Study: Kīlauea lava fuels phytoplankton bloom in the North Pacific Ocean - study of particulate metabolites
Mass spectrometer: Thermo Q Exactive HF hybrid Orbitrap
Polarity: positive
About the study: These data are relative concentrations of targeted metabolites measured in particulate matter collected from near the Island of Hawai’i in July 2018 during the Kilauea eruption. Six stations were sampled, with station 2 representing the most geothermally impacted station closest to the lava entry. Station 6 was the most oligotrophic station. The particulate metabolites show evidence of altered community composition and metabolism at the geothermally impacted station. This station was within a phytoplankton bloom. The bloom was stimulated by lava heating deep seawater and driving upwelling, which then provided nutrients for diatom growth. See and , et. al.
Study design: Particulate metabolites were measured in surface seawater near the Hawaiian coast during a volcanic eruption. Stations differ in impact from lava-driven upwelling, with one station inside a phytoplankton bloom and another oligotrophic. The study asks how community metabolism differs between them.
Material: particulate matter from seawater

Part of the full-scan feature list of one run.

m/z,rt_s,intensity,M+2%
164.1281,43,1.6e6,-
107.0528,43,1.4e6,-
365.1055,43,1.3e6,-
166.0838,43,2.5e6,-
121.0683,43,2.6e7,4
132.0769,43,6.5e6,-
98.0581,43,1.8e6,-
116.1072,43,1.7e6,-
193.0529,43,1.2e6,-
236.1492,44,1.1e7,-
135.0474,44,6.4e6,-
256.8207,44,6.1e6,-
252.1441,44,5.3e6,-
258.8178,44,3.3e6,-
372.7381,44,2.9e6,-
316.7765,44,2.2e6,-
312.7823,44,2.0e6,-
151.1441,44,2.0e6,-
116.0709,44,1.8e6,-
269.1052,44,1.6e6,-
370.7410,44,1.5e6,-
148.0604,44,1.3e6,-
234.8263,44,1.1e6,-
118.0864,44,1.2e8,-
132.1019,44,5.1e7,-
179.0735,44,3.4e7,5
162.1124,44,2.2e7,-
176.1281,44,7.2e6,-
190.1074,44,5.8e6,-
254.8237,44,4.8e6,-
189.1233,44,4.6e6,-
143.0815,44,4.2e6,-
165.0580,44,4.1e6,-
314.7793,44,3.4e6,-
160.0968,44,3.3e6,-
117.0549,44,2.5e6,-
374.7351,44,2.2e6,-
430.6968,44,2.0e6,-
432.6939,44,1.9e6,-
350.7435,44,1.7e6,80
